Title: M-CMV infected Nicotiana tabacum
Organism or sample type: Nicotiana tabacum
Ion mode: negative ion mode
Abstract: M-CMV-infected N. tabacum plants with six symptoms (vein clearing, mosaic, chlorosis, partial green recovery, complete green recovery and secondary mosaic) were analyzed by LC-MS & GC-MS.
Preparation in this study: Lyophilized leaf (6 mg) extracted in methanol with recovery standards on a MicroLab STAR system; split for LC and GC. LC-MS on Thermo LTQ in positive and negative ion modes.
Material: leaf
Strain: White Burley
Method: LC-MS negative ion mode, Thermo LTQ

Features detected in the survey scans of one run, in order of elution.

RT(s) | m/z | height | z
47 | 757.1 | 1.1e3 | -
47 | 509.1 | 1.0e3 | -
47 | 432.3 | 9.0e2 | -
47 | 558.6 | 8.7e2 | -
47 | 540.8 | 8.3e2 | -
47 | 458.5 | 7.6e2 | -
47 | 144.2 | 6.4e3 | -
47 | 219.9 | 5.7e3 | -
47 | 236.0 | 3.4e3 | -
47 | 278.2 | 2.6e3 | -
47 | 383.9 | 1.5e3 | -
47 | 350.1 | 1.5e3 | -
47 | 345.3 | 1.2e3 | -
47 | 257.5 | 1.0e3 | -
48 | 385.1 | 1.1e3 | -
48 | 544.2 | 1.1e3 | -
48 | 320.9 | 9.1e2 | -
48 | 362.1 | 5.6e3 | -
48 | 86.1 | 2.8e3 | -
48 | 583.1 | 8.0e2 | -
49 | 249.9 | 4.1e3 | -
49 | 359.9 | 1.5e3 | -
49 | 427.9 | 8.2e2 | -
49 | 422.9 | 6.8e3 | -
49 | 344.2 | 1.8e3 | 1
49 | 424.9 | 1.5e3 | -
49 | 566.1 | 8.1e2 | -
49 | 565.3 | 7.4e2 | -
50 | 364.1 | 4.0e3 | -
50 | 404.1 | 2.7e3 | 1
50 | 218.1 | 2.3e3 | -
50 | 478.8 | 2.0e3 | -
50 | 387.1 | 1.8e3 | -
50 | 419.0 | 1.7e3 | -
50 | 463.0 | 1.3e3 | -
50 | 388.2 | 1.1e3 | -
50 | 420.0 | 1.1e3 | -
50 | 502.0 | 1.0e3 | -
50 | 464.0 | 8.6e2 | -
50 | 499.3 | 7.5e2 | -
